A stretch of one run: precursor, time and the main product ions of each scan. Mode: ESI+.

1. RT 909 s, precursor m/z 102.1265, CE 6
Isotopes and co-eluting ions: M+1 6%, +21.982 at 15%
102.1263	100
100.0804	10
100.1088	3

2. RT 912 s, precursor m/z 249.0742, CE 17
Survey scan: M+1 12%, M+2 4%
249.0745	100
114.1268	28
100.0746	27
132.9706	23
111.0551	20
116.0675	18
103.0181	15
108.0774	15
178.0456	15
174.0713	14
136.0578	14
238.1063	13
149.1040	12
121.0284	12
242.1268	12
234.0201	11
247.1110	11
167.9925	11
240.1583	11
113.0685	11
126.0526	11
133.0284	11
136.9306	10
141.1380	10
142.0409	10
224.8957	10
159.0452	10
151.0243	10

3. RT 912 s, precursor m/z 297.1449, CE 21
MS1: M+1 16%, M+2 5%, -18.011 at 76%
238.1082	100
100.0747	89
143.1154	89
280.1181	88
160.1307	86
176.0718	86
202.0875	85
281.1505	81
265.1173	81
113.0690	74
297.1475	73
127.0839	68
293.1474	68
113.1053	65
112.0963	59
267.1352	59
261.1226	55
111.0915	52
212.0910	49
148.0732	47
158.9755	46
291.1350	45
292.1342	42
141.1001	41
158.0802	40
273.1215	38
229.0975	38
130.0493	37

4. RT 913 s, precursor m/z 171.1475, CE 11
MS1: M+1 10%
158.0614	100
112.0745	52
171.1475	42
159.0453	32
135.0083	14
159.0637	13
160.0568	9
156.1354	5
111.0454	5
116.9980	5
129.1009	5
112.0967	5
113.0774	5
129.0343	3
168.1015	3
104.9979	3
110.0341	3
169.0948	3
131.0150	2
167.1199	2
156.0999	2
119.0139	2
116.0128	2
115.0189	2
124.0860	2
157.0420	2
126.0531	2
116.1054	2

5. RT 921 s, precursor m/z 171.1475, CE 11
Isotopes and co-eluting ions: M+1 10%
158.0612	100
112.0742	50
171.1465	30
159.0453	25
135.0090	19
159.0636	11
129.0997	5
133.0295	5
160.0531	4
111.0428	4
104.9975	3
129.0354	3
134.0677	3
103.0189	2
114.0533	2
131.0130	2
149.0222	2
126.0533	2
116.0143	2
127.0854	2
119.0482	2
136.0085	2
168.9744	1
115.0206	1
113.1052	1
129.0859	1
156.1350	1
143.0637	1

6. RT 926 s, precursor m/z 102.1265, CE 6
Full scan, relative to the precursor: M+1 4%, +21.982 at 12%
102.1263	100
100.0788	12
100.0388	1

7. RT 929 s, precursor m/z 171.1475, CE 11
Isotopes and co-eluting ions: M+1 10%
158.0612	100
112.0744	47
171.1473	40
159.0459	21
135.0090	15
111.0417	8
159.0619	8
160.0568	6
119.0146	5
116.9986	5
113.0765	4
156.1343	4
168.1097	3
134.0226	3
168.9760	2
131.0135	2
116.0171	2
143.0628	2
135.0405	2
133.0299	2
115.0194	2
135.0899	2
116.1032	2
127.0200	2
129.1015	2
129.0357	2
169.0948	2
124.0855	2

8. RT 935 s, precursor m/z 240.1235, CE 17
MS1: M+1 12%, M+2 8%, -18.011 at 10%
235.0586	100
236.0602	9
240.1221	8
102.0897	7
114.1263	5
159.0451	5
237.0587	4
158.0601	4
135.0087	3
217.0490	3
102.0529	3
109.1001	2
204.1034	2
132.9708	2
104.1049	2
223.9729	2
218.0503	2
124.0854	2
231.0639	2
233.0909	2
209.0704	2
136.9291	2
237.1932	1
202.0863	1
158.9756	1
103.0194	1
134.9677	1
222.1123	1

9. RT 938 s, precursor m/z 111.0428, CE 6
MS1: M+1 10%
111.0427	100
109.0738	2
107.0502	1
105.0678	1
104.0695	1
105.9514	1
108.0630	1
106.0625	1

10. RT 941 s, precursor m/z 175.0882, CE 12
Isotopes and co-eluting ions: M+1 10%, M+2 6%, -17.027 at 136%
158.0615	100
112.0744	49
171.1474	32
159.0457	23
135.0087	17
159.0624	13
175.0876	12
160.0522	6
129.1004	6
103.0196	5
133.0296	4
116.0140	4
113.0021	4
113.0776	3
170.0632	3
116.9993	3
172.1491	3
156.1342	3
119.0480	3
104.9981	2
171.1102	2
171.0531	2
117.9991	2
131.0150	2
111.0906	2
130.1032	2
130.0471	2
160.1097	2

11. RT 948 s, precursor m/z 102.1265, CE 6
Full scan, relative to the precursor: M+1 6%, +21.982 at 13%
102.1263	100
100.0791	10
100.0375	3
100.1096	1
100.0181	1

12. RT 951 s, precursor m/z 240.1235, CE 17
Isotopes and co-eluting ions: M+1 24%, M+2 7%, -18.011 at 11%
235.0586	100
236.0601	13
102.0899	10
217.0467	7
159.0450	6
237.0593	5
240.1239	4
114.1260	4
124.0861	4
223.9743	3
136.9289	3
231.0627	3
158.0615	3
116.0693	3
135.0090	2
233.0928	2
218.0508	2
233.1611	2
132.9703	1
204.1037	1
113.1068	1
238.1053	1
202.0883	1
108.9925	1
108.0421	1
106.0843	1
131.0152	1
103.0918	1

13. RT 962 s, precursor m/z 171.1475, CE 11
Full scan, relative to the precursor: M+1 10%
158.0618	100
112.0743	52
171.1475	32
159.0454	27
135.0085	16
159.0635	10
160.0555	9
111.0427	8
129.1006	6
103.0186	4
116.9989	4
104.9988	4
119.0147	4
134.0680	3
126.0885	3
119.0508	2
133.0291	2
131.0144	2
156.1361	2
110.0698	2
141.0357	2
167.1157	2
124.0860	2
131.0864	2
110.0960	2
137.0752	2
115.0200	2
149.0236	2

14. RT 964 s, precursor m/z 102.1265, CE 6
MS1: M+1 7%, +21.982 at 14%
102.1264	100
100.0741	12
100.0814	11
100.1091	2
100.0357	1
100.0216	1

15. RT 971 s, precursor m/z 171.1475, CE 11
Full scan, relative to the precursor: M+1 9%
158.0613	100
112.0744	61
171.1471	34
159.0457	24
135.0092	14
159.0640	10
116.9986	8
111.0424	8
129.0996	6
119.0143	5
113.0045	4
160.0504	4
156.1349	4
104.9998	4
116.1048	3
143.0625	3
133.0286	3
103.0185	2
169.0950	2
131.0130	2
169.1412	2
141.0341	2
157.0399	2
113.0694	2
110.0953	2
124.0853	2
168.1126	2
129.0340	2

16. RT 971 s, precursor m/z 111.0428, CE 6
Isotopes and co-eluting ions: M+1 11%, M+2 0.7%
111.0424	100
103.0549	1
104.9967	1
109.0723	1
107.0836	1
102.0518	1
108.0769	1
108.0427	1

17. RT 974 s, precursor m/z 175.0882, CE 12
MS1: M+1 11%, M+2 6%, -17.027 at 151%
158.0614	100
112.0743	42
171.1475	32
159.0452	19
175.0887	19
135.0094	13
159.0640	9
103.0192	7
129.1010	6
160.0566	5
115.0180	5
116.0153	4
156.1362	4
171.0530	4
119.0459	3
116.9983	3
161.0430	3
117.0346	3
119.0142	3
104.9985	3
129.0337	3
172.1512	2
172.1033	2
141.0331	2
131.0118	2
114.0892	2
172.0194	2
100.0738	2

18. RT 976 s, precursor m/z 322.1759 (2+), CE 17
320.1603	100
179.0834	70
333.1053	44
322.1753	37
332.1596	22
324.1915	19
334.1753	18
238.1077	16
326.1716	16
127.0843	14
308.1613	11
330.1448	11
113.1062	9
180.0865	7
309.1459	7
128.0695	6
318.1444	6
202.0864	6
307.1663	6
145.0959	5
266.1021	5
126.1000	5
141.1009	5
331.1277	5
102.0535	5
247.1067	4
333.1788	4
319.1673	4

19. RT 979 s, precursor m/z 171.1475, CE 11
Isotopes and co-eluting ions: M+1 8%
158.0612	100
112.0744	41
171.1476	30
159.0460	20
135.0086	13
159.0634	10
111.0425	7
160.0574	6
129.0993	5
116.9984	5
156.1363	5
119.0132	5
133.0291	3
127.0845	3
168.9759	3
105.0001	3
113.0736	3
103.0187	3
143.1519	2
114.0893	2
115.0181	2
143.0597	2
154.1559	2
130.0828	1
161.1175	1
126.0883	1
108.0408	1
149.0240	1

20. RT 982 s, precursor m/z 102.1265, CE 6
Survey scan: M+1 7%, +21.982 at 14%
102.1263	100
100.0812	13
100.1120	1
100.0493	1

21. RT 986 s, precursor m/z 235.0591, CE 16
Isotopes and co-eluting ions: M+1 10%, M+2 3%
235.0585	100
108.9921	7
226.2148	7
102.0901	7
128.0978	7
159.0466	7
231.0847	6
108.0409	5
125.1050	5
199.0374	5
121.0276	4
103.0211	4
226.1788	4
212.2328	4
139.0760	4
170.0651	4
233.1613	4
127.0204	3
231.2560	3
156.1174	3
222.1015	3
181.0243	3
156.1336	3
228.2268	3
225.1037	3
225.0686	3
106.0841	3
112.0737	3

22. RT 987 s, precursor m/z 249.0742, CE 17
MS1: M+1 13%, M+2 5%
249.0737	100
238.1094	36
114.1263	35
246.2395	34
101.0583	29
242.2806	28
223.9763	26
136.9285	26
121.0307	25
142.1570	23
100.0740	23
116.0693	21
158.0610	17
193.1296	16
106.0842	16
107.0562	15
218.0824	15
172.0832	15
220.0952	14
111.0887	14
159.0440	14
247.1062	14
220.1235	14
125.0896	14
112.0757	13
124.0854	13
212.0958	12
146.0611	11

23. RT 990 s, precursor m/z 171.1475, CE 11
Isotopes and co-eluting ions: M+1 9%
158.0616	100
112.0745	35
171.1470	29
159.0461	14
135.0089	12
159.0645	12
168.9751	11
160.0567	7
129.1008	4
116.0163	3
111.0416	3
116.9982	3
156.1359	3
119.0147	3
109.0101	2
113.0785	2
122.0075	2
129.0354	2
123.0902	2
124.0741	2
104.9994	2
103.0191	2
167.1148	1
164.0798	1
139.0818	1
133.0284	1
120.0498	1
116.1064	1

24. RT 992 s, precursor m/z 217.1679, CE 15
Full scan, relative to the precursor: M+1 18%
217.1676	100
176.0717	44
159.0454	42
212.0923	22
160.1102	22
158.0614	16
121.0292	11
160.0487	7
214.2504	6
147.0446	6
177.0722	6
131.0135	6
103.0194	5
116.9983	5
168.9747	5
134.0942	5
143.0613	4
146.0934	4
115.0200	4
183.0629	4
195.1503	4
170.0616	3
141.0355	3
129.0347	3
123.0084	3
108.0774	3
202.1536	3
164.9260	3

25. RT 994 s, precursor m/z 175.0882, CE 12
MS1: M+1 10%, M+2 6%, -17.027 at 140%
158.0611	100
112.0743	33
171.1478	27
175.0877	14
159.0464	13
135.0085	11
159.0645	8
160.0587	6
129.1007	5
126.0888	4
116.9992	3
116.0506	3
100.0748	3
172.1479	3
133.0309	3
109.0100	3
170.1151	2
103.0183	2
120.9940	2
115.0187	2
173.1626	2
113.0790	2
170.0568	2
123.0798	2
139.0486	2
171.1838	2
119.0133	2
171.1119	2

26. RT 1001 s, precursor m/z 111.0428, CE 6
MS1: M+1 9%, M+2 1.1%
111.0422	100
108.0781	3
108.0663	2
109.0806	1
108.9912	1
109.0494	1
100.0807	1
103.0923	1

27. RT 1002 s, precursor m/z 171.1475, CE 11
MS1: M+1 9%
158.0615	100
112.0742	32
171.1471	25
159.0455	10
159.0638	10
111.0423	10
160.0583	6
129.1006	4
135.0086	4
116.0157	3
168.9756	3
116.9976	2
114.0893	2
147.0448	2
127.0837	2
161.0415	2
167.1520	2
104.9979	2
110.0590	2
131.0156	1
113.1061	1
141.0427	1
112.0455	1
149.0214	1
169.0941	1
156.1375	1
160.1099	1
113.0757	1

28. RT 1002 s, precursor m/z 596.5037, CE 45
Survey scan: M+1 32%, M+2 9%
195.0629	100
174.0893	54
116.1053	42
114.0896	13
109.0992	12
365.1827	11
133.0844	11
236.1247	9
309.2755	8
448.1910	7
121.0634	7
266.1019	7
105.0683	6
164.9259	6
397.2065	6
163.0722	6
157.0955	6
133.0635	6
143.0793	5
115.0862	5
181.0464	5
204.0994	5
273.0017	5
102.0657	5
336.1548	5
146.0788	5
186.9105	4
113.0391	4

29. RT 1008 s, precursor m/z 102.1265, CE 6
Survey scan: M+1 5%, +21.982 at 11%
102.1263	100
100.0766	11
100.1103	2
100.0361	1

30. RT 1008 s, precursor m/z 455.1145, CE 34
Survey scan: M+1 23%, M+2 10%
149.0213	100
235.0585	16
266.1028	15
238.1077	14
127.0846	12
150.0238	8
169.0942	8
280.1179	8
143.0812	8
155.0783	8
115.0844	8
198.1213	7
109.1000	7
321.1458	7
100.0745	6
114.0894	6
455.1151	6
135.0092	6
242.0459	6
113.1050	6
116.1056	5
212.1369	5
121.0287	5
184.1425	5
202.0860	4
281.1511	4
183.1093	4
164.9250	4

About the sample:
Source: Homo sapiens
Instrument: Agilent 6550 QTOF
Method: HILIC positive mode
Material: follicular fluid
This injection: sample source: Follicular fluid; fertility status: Control
Data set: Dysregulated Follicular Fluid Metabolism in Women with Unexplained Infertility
